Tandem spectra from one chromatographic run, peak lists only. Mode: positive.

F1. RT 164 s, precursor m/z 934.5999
[86.089,6];[309.122,13];[385.169,9];[425.213,10];
[452.234,13];[462.339,9];[489.048,8];[615.226,8];
[793.540,6];[879.337,9];[906.608,12];[929.568,5];
[934.609,999]

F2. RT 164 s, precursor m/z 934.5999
[241.100,9];[469.875,15];[518.358,9];[654.421,8];
[708.472,9];[772.499,9];[818.295,12];[823.538,9];
[847.535,7];[890.611,10];[893.564,11];[906.603,8];
[907.617,12];[934.610,999]

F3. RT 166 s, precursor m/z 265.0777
[75.064,36];[118.963,20];[136.038,59];[137.053,24];
[146.019,36];[146.103,23];[164.036,176];[221.054,80];
[237.087,999];[238.093,81];[238.117,35];[265.081,657]

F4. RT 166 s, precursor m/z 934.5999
[71.083,15];[196.120,9];[405.289,10];[516.532,12];
[593.236,10];[680.436,9];[752.714,9];[818.576,9];
[827.399,14];[827.426,12];[828.397,9];[828.438,11];
[829.395,22];[934.608,999]

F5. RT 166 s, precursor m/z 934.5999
[89.058,20];[132.100,11];[244.071,13];[259.138,17];
[323.158,10];[491.303,13];[725.329,11];[805.444,20];
[827.405,38];[828.382,15];[828.414,16];[888.613,11];
[906.598,13];[934.611,999]

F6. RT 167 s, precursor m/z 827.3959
[57.070,999];[321.065,221];[344.764,469];[740.357,220];
[822.506,145]

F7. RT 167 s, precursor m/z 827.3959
[57.070,129];[85.066,96];[97.026,99];[111.041,125];
[553.249,36];[594.233,41];[626.278,41];[639.308,44];
[723.391,30];[725.324,35];[726.337,47];[728.358,32];
[740.343,54];[827.405,999]

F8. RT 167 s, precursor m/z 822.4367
[57.070,91];[58.070,77];[85.063,456];[197.080,116];
[211.099,77];[239.128,74];[285.128,84];[299.146,284];
[313.172,81];[388.201,76];[401.205,86];[684.158,88];
[706.340,76];[822.447,999]

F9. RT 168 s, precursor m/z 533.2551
[59.059,16];[205.090,17];[237.088,24];[238.093,17];
[291.069,19];[459.237,16];[489.271,71];[490.275,33];
[497.235,16];[498.254,16];[515.249,270];[516.251,112];
[517.258,36];[533.258,999]

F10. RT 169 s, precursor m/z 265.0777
[136.041,88];[137.041,94];[164.034,78];[165.036,33];
[237.086,999];[238.090,140];[240.087,23]

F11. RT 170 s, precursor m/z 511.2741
[145.103,21];[164.035,26];[259.992,29];[404.211,38];
[420.215,34];[422.226,33];[422.249,24];[438.228,42];
[475.259,120];[476.258,26];[493.264,364];[494.267,219];
[495.278,94];[511.279,999]

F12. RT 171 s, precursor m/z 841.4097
[740.377,104];[838.080,20];[838.240,12];[841.417,999]

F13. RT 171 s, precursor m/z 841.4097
[81.026,6];[140.064,15];[356.817,22];[537.543,29];
[625.212,25];[732.550,11];[739.350,13];[753.359,18];
[759.474,13];[798.283,17];[824.430,40];[836.019,12];
[841.418,999]

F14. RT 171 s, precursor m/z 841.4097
[57.068,236];[65.040,86];[89.059,110];[233.081,83];
[251.081,55];[555.235,53];[635.626,42];[711.306,60];
[715.338,44];[725.323,55];[740.356,132];[769.581,48];
[783.464,75];[841.416,999]

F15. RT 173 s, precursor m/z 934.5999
[296.725,13];[329.296,13];[355.205,9];[555.749,14];
[644.066,26];[747.401,10];[799.378,8];[815.817,12];
[869.411,43];[870.120,12];[870.418,18];[884.365,12];
[918.973,11];[934.608,999]

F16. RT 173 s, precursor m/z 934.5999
[59.047,32];[88.929,10];[186.230,66];[242.288,25];
[555.260,17];[556.239,10];[743.540,9];[767.462,21];
[869.409,52];[870.406,22];[870.443,17];[920.441,10];
[931.636,16];[934.607,999]

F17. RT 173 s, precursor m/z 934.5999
[59.048,29];[109.027,19];[133.085,23];[257.193,30];
[321.233,21];[328.314,26];[355.842,22];[402.259,21];
[463.307,19];[666.163,22];[869.405,29];[869.436,27];
[902.128,19];[934.605,999]

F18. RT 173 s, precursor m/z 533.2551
[59.062,13];[110.026,9];[265.074,11];[322.094,8];
[381.097,8];[397.978,9];[419.182,8];[449.186,9];
[489.273,9];[490.282,8];[515.252,53];[516.243,23];
[516.273,8];[533.260,999]

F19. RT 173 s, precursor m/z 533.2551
[137.135,20];[266.105,18];[280.081,20];[295.210,19];
[305.202,23];[390.236,17];[401.262,19];[489.267,56];
[490.278,21];[497.249,20];[515.255,318];[516.251,130];
[517.254,37];[533.261,999]

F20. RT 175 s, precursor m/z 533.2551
[59.047,274];[73.050,308];[145.065,518];[184.127,663];
[187.019,362];[206.040,461];[239.076,277];[239.257,376];
[267.106,395];[439.231,392];[515.235,490];[515.268,451];
[516.248,999];[517.256,440]

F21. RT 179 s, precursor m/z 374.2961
[170.559,38];[333.173,85];[374.299,999]

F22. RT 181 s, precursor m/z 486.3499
[123.040,158];[196.047,88];[196.091,72];[251.135,141];
[264.158,533];[265.159,583];[266.165,75];[276.158,54];
[347.254,132];[367.124,135];[418.293,116];[419.373,123];
[470.353,141];[486.356,999]

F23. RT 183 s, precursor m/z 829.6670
[99.114,615];[273.203,563];[281.047,520];[329.296,592];
[503.097,320];[505.418,376];[555.410,999];[556.417,609];
[563.465,938];[598.227,424];[641.417,328];[694.257,493];
[697.500,708];[811.734,384]

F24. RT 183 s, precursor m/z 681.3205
[319.218,35];[334.961,23];[377.249,26];[478.358,12];
[497.027,48];[557.275,24];[571.257,7];[589.297,8];
[590.320,15];[678.257,18];[681.327,999]

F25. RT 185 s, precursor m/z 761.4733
[428.836,8];[761.485,999]

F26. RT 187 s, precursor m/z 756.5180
[125.099,65];[185.118,54];[207.134,92];[335.218,111];
[349.240,93];[367.259,59];[448.325,66];[463.301,78];
[653.427,143];[671.453,186];[672.451,96];[689.458,298];
[690.462,168];[756.524,999]

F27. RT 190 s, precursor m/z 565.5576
[85.100,24];[227.949,46];[281.296,50];[282.273,65];
[299.298,53];[309.324,104];[310.311,122];[310.344,25];
[311.308,63];[327.334,80];[516.426,21];[549.466,22];
[562.889,39];[565.562,999]

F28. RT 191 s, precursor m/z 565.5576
[281.295,247];[282.276,552];[283.262,123];[283.288,142];
[299.302,711];[300.313,177];[309.324,315];[310.307,504];
[310.328,323];[311.316,100];[312.332,117];[327.336,640];
[328.337,136];[565.561,999]

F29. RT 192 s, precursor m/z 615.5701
[59.046,999];[92.891,360];[242.274,586];[250.173,899];
[343.983,410];[544.654,464];[551.295,678];[591.320,821];
[612.476,385]

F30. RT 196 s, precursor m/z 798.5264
[59.049,209];[87.048,249];[217.152,206];[283.969,176];
[314.249,155];[429.280,117];[429.303,150];[430.298,157];
[481.816,155];[713.472,234];[731.457,394];[732.466,266];
[750.477,175];[798.524,999]

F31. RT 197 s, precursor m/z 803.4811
[57.073,217];[158.092,133];[173.116,150];[215.170,238];
[310.314,180];[327.340,135];[333.185,170];[488.170,132];
[489.432,198];[521.935,156];[560.370,154];[563.360,125];
[728.485,179];[803.482,999]

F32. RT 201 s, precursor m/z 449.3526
[216.924,165];[281.121,352];[284.293,221];[325.287,95];
[393.342,84];[449.356,999]

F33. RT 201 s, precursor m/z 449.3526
[56.051,843];[71.083,650];[74.098,512];[93.068,776];
[111.124,432];[202.058,55];[207.036,943];[269.992,490];
[289.204,289];[368.217,999];[432.445,210]

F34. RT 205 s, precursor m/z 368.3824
[355.066,40];[356.078,33];[368.387,999]

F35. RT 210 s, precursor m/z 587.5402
[83.087,56];[282.288,40];[310.314,20];[325.279,26];
[336.264,70];[336.322,29];[337.192,27];[349.194,32];
[402.169,36];[433.329,34];[468.502,43];[475.382,12];
[540.578,24];[587.545,999]

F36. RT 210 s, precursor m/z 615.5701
[89.057,37];[265.958,9];[289.231,20];[304.977,19];
[429.968,48];[558.230,13];[615.578,999]

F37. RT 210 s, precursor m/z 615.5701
[57.073,12];[118.084,9];[175.132,15];[333.318,23];
[338.340,13];[368.990,13];[371.330,6];[376.257,16];
[534.565,12];[564.587,10];[613.562,5];[615.578,999]

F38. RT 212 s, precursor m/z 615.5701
[59.045,13];[86.096,43];[89.057,16];[189.777,14];
[254.237,13];[263.123,18];[277.220,20];[351.338,17];
[359.225,14];[381.374,38];[571.463,12];[588.431,19];
[611.843,11];[615.577,999]

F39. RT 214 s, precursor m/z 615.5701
[87.043,144];[283.790,999];[331.149,165];[331.189,316];
[332.176,278];[355.367,252];[366.079,194];[490.399,364]

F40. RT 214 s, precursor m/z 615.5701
[52.004,6];[59.050,33];[83.896,7];[177.111,15];
[251.180,6];[279.213,13];[331.189,57];[332.185,14];
[332.413,18];[376.253,21];[386.073,9];[544.462,16];
[601.487,14];[615.579,999]

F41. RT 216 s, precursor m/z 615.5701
[113.093,999];[117.092,692];[295.270,349];[297.272,795];
[309.297,278];[311.990,466];[322.239,263];[449.847,341];
[452.659,263];[457.490,352];[612.048,827]

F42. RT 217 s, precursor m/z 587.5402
[57.069,25];[117.095,9];[157.115,18];[205.205,18];
[283.260,20];[297.274,24];[310.302,18];[403.227,29];
[521.353,12];[531.371,5];[554.511,11];[573.423,8];
[584.570,9];[587.545,999]

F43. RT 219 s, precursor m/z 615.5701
[87.048,33];[88.047,25];[113.130,7];[278.202,11];
[312.016,10];[319.341,23];[377.257,5];[505.336,12];
[601.571,9];[610.432,15];[611.586,10];[612.398,10];
[615.577,999]

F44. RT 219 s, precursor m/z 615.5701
[58.037,24];[97.914,27];[163.109,11];[177.106,27];
[242.284,13];[333.327,14];[376.261,23];[377.203,10];
[445.070,10];[530.025,9];[556.238,18];[582.609,10];
[599.393,10];[615.577,999]

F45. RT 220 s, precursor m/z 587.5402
[315.286,12];[553.941,7];[557.242,15];[573.383,12];
[584.002,7];[587.547,999]

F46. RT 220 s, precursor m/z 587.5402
[57.069,35];[130.166,18];[147.081,23];[161.125,12];
[167.145,18];[226.944,14];[319.187,23];[350.270,25];
[353.345,28];[376.271,11];[393.391,16];[486.377,24];
[553.494,17];[587.547,999]

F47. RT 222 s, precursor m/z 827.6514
[237.149,13];[529.979,6];[600.451,8];[602.791,10];
[623.226,13];[648.201,15];[651.177,7];[694.835,7];
[793.530,12];[793.716,10];[825.543,7];[827.661,999]

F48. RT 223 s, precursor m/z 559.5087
[83.087,28];[87.040,20];[198.144,10];[222.144,15];
[223.140,15];[255.224,14];[283.260,68];[284.284,49];
[391.362,8];[424.116,16];[449.198,31];[453.008,36];
[531.260,23];[559.514,999]

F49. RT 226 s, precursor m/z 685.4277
[685.437,999];[685.596,11];[685.646,5]

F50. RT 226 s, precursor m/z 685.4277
[685.438,999];[685.866,6]

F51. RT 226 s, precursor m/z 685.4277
[684.456,8];[685.436,999]

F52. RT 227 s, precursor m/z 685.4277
[672.999,5];[685.437,999]

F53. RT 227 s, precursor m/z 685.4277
[685.438,999];[685.829,6]

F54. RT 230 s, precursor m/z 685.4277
[683.759,6];[685.436,999]

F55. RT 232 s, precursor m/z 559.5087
[73.030,8];[111.117,12];[284.262,13];[419.231,5];
[556.148,7];[559.515,999]

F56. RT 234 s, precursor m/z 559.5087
[123.119,6];[265.157,6];[559.517,999]

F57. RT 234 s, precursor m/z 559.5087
[73.044,11];[275.199,9];[523.525,7];[559.515,999]

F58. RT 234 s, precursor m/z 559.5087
[69.066,62];[99.080,28];[195.108,11];[263.109,60];
[264.087,14];[313.292,77];[339.035,37];[516.351,35];
[542.428,20];[557.755,26];[559.512,999]

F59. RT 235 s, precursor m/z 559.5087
[111.120,23];[181.052,38];[223.207,29];[257.260,18];
[268.331,5];[335.220,12];[458.305,12];[469.315,16];
[515.307,29];[518.880,8];[526.831,12];[559.516,999]

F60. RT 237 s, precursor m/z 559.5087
[557.474,999]

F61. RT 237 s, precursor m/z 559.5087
[542.488,999]

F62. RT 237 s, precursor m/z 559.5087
[58.074,689];[102.051,745];[154.166,182];[280.265,115];
[292.240,840];[457.262,567];[516.317,348];[543.461,999]

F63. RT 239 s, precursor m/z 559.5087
[196.128,11];[489.034,12];[492.796,14];[556.190,31];
[559.515,999]

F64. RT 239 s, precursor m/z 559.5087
[531.970,12];[543.453,32];[559.511,999]

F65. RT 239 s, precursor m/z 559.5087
[129.053,216];[155.081,999];[163.144,611];[504.255,743]

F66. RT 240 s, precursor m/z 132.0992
[58.065,999];[59.039,40];[59.071,23];[60.079,75];
[73.030,57];[77.040,44];[78.035,47];[92.047,45];
[93.058,31];[104.108,81];[116.979,81];[118.061,162]

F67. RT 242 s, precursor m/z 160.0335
[60.081,180];[101.062,59];[104.939,45];[116.047,999];
[116.875,37];[117.048,161];[118.046,79];[130.971,27];
[131.901,121];[132.868,76];[148.100,41];[160.036,478]

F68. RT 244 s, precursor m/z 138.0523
[51.939,22];[52.999,20];[55.932,27];[58.067,27];
[72.938,48];[73.939,23];[79.946,20];[81.938,341];
[83.938,88];[92.050,40];[96.079,221];[96.922,36];
[123.075,20];[138.054,999]

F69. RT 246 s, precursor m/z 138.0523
[56.047,21];[72.937,75];[81.937,999];[83.937,30];
[96.079,81];[98.071,26];[109.942,62];[138.054,411]

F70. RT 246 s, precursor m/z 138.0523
[52.030,68];[52.947,34];[55.934,999];[56.942,83];
[65.037,130];[66.033,42];[67.932,48];[72.937,55];
[78.032,90];[79.041,35];[80.049,59];[81.937,401];
[82.939,31];[92.049,120]

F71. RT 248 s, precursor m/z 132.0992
[53.939,96];[54.952,54];[55.933,147];[58.065,999];
[59.069,73];[62.932,77];[63.023,32];[64.926,85];
[77.040,117];[104.049,27];[107.048,24]

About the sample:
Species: Antarctic bacteria
Acquired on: Agilent QTOF
Sample: treatment: sodium nitroprusside (SNP)
Title: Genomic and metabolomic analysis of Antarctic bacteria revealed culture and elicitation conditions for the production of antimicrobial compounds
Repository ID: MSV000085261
